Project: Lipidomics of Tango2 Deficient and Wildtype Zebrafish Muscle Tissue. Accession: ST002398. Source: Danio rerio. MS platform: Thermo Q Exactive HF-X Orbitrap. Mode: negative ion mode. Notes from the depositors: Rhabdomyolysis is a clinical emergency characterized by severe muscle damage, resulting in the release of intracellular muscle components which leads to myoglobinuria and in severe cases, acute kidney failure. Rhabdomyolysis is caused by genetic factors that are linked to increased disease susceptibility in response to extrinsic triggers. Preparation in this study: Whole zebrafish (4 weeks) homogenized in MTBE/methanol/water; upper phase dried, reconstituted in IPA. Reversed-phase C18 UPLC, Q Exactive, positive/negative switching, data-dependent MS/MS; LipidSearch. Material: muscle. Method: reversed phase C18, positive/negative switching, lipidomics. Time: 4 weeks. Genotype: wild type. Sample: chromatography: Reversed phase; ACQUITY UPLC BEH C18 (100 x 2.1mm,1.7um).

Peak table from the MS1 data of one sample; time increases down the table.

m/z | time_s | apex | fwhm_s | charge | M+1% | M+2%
732.7333 | 783 | 4.4e5 | 5 | - | - | -
695.4675 | 783 | 4.4e5 | 66 | - | - | -
775.5421 | 783 | 3.8e5 | 16 | - | - | -
776.5581 | 783 | 3.3e5 | 11 | - | - | -
960.7189 | 784 | 3.8e6 | 8 | 1 | 55 | -
789.7733 | 784 | 3.4e6 | 7 | 1 | 62 | -
932.6905 | 784 | 2.9e6 | 7 | - | - | -
959.7106 | 784 | 2.2e6 | 7 | - | - | -
863.5301 | 784 | 1.5e6 | 8 | 1 | 33 | -
856.7281 | 784 | 8.6e5 | 4 | - | - | -
810.6422 | 784 | 6.1e5 | 12 | - | - | -
857.5178 | 784 | 4.8e5 | 20 | - | - | -
1007.2618 | 784 | 4.5e5 | 30 | - | - | -
763.5135 | 784 | 3.8e5 | 37 | - | - | -
759.7620 | 785 | 6.4e6 | 7 | 1 | 60 | 18
664.6270 | 785 | 5.2e6 | 11 | 1 | 41 | -
1517.9509 | 785 | 3.7e6 | 31 | 1 | 81 | -
986.7628 | 785 | 2.2e6 | 5 | 1 | 48 | -
1541.9523 | 785 | 2.0e6 | 13 | 1 | 97 | -
878.6900 | 785 | 1.5e6 | 8 | - | - | -
1010.7060 | 785 | 1.1e6 | 5 | - | - | -
1429.9211 | 785 | 8.0e5 | 20 | 1 | 96 | -
861.6821 | 785 | 7.3e5 | 5 | - | - | -
700.6034 | 785 | 7.1e5 | 9 | - | - | -
936.7445 | 785 | 6.9e5 | 8 | - | - | -
876.7286 | 785 | 6.8e5 | 7 | - | - | -
706.6733 | 785 | 6.3e5 | 7 | 1 | 38 | -
1026.7863 | 785 | 5.4e5 | 5 | - | - | -
1497.9486 | 785 | 5.2e5 | 11 | - | - | -
711.6342 | 785 | 4.3e5 | 13 | - | - | -
311.1689 | 785 | 3.9e5 | 81 | - | - | -
968.7352 | 787 | 6.4e6 | 9 | 1 | 55 | 24
842.7122 | 787 | 5.2e6 | 7 | 1 | 59 | 18
824.7013 | 787 | 3.7e6 | 12 | 1 | 56 | -
870.7071 | 787 | 2.8e6 | 12 | 1 | 56 | -
758.6098 | 787 | 9.3e5 | 5 | 1 | 51 | -
1043.7920 | 787 | 4.8e5 | 8 | - | - | -
281.2489 | 787 | 4.0e5 | 17 | - | - | -
906.6740 | 788 | 5.2e6 | 7 | 1 | 65 | 43
726.6647 | 788 | 4.5e6 | 7 | 1 | 46 | 12
933.6952 | 788 | 4.0e6 | 9 | 1 | 50 | 20
908.7197 | 788 | 1.9e6 | 8 | 1 | 76 | 35
984.6902 | 788 | 1.8e6 | 7 | - | - | -
716.6358 | 788 | 1.4e6 | 7 | - | - | -
1788.4088 | 788 | 1.3e6 | 5 | 1 | 117 | -
1146.8141 | 788 | 1.0e6 | 5 | 1 | 93 | -
1480.9402 | 788 | 5.7e5 | 22 | - | - | -
367.3583 | 788 | 5.6e5 | 7 | - | - | -
887.8477 | 788 | 4.2e5 | 24 | - | - | -
1365.9814 | 788 | 3.5e5 | 12 | - | - | -
405.0156 | 788 | 3.4e5 | 61 | - | - | -
926.7327 | 789 | 5.5e6 | 7 | 1 | 64 | 23
886.7389 | 789 | 5.0e6 | 7 | - | - | -
1000.7735 | 789 | 1.3e6 | 8 | 1 | 62 | -
1004.7732 | 789 | 1.1e6 | 4 | - | - | -
932.7432 | 789 | 9.6e5 | 7 | - | - | -
922.7122 | 789 | 7.7e5 | 7 | - | - | -
905.7094 | 789 | 6.3e5 | 7 | - | - | -
733.9659 | 789 | 5.7e5 | 12 | - | - | -
1028.8718 | 789 | 4.2e5 | 21 | - | - | -
853.7201 | 791 | 6.2e6 | 5 | - | - | -
994.7521 | 791 | 1.9e6 | 8 | 1 | 75 | -
718.6363 | 791 | 5.9e5 | 8 | - | - | -
1567.9666 | 791 | 4.4e5 | 29 | - | - | -
929.6431 | 791 | 4.2e5 | 5 | - | - | -
299.9191 | 791 | 3.8e5 | 9 | - | - | -
471.0248 | 791 | 3.6e5 | 22 | - | - | -
436.0273 | 791 | 3.2e5 | 14 | - | - | -
954.7577 | 792 | 1.9e6 | 5 | - | - | -
803.7891 | 792 | 1.0e6 | 6 | 1 | 59 | -
1391.9040 | 792 | 6.5e5 | 22 | 1 | 68 | -
934.7389 | 792 | 3.7e5 | 11 | - | - | -
1417.9209 | 793 | 2.8e6 | 19 | 1 | 91 | -
773.7779 | 793 | 1.2e6 | 8 | 1 | 58 | -
962.7623 | 793 | 5.6e5 | 7 | - | - | -
1479.9389 | 793 | 5.0e5 | 25 | - | - | -
861.6051 | 793 | 4.0e5 | 24 | - | - | -
710.6685 | 794 | 4.0e6 | 12 | 1 | 46 | -
1012.7775 | 794 | 3.1e6 | 7 | 1 | 75 | -
678.6426 | 794 | 2.6e6 | 8 | 1 | 39 | -
710.6244 | 794 | 2.0e6 | 5 | - | - | -
877.6963 | 794 | 1.6e6 | 7 | - | - | -
980.7747 | 794 | 1.6e6 | 9 | 1 | 60 | -
721.4627 | 794 | 1.5e6 | 15 | 2 | 74 | -
636.6322 | 794 | 1.5e6 | 11 | 1 | 57 | -
893.6921 | 794 | 1.1e6 | 5 | - | - | -
903.6283 | 794 | 9.8e5 | 5 | - | - | -
1038.7908 | 794 | 8.4e5 | 8 | - | - | -
955.7177 | 794 | 6.1e5 | 30 | - | - | -
736.6847 | 794 | 5.9e5 | 13 | - | - | -
879.5030 | 794 | 4.7e5 | 29 | - | - | -
1143.8313 | 794 | 4.6e5 | 5 | - | - | -
880.6834 | 796 | 1.3e6 | 8 | 1 | 54 | -
643.6052 | 796 | 1.1e6 | 5 | - | - | -
700.6628 | 796 | 5.9e5 | 11 | - | - | -
864.5220 | 796 | 5.5e5 | 17 | - | - | -
705.4854 | 796 | 4.5e5 | 65 | - | - | -
531.7991 | 796 | 4.4e5 | 52 | - | - | -
733.4657 | 796 | 3.5e5 | 16 | - | - | -
779.5656 | 796 | 3.5e5 | 20 | - | - | -
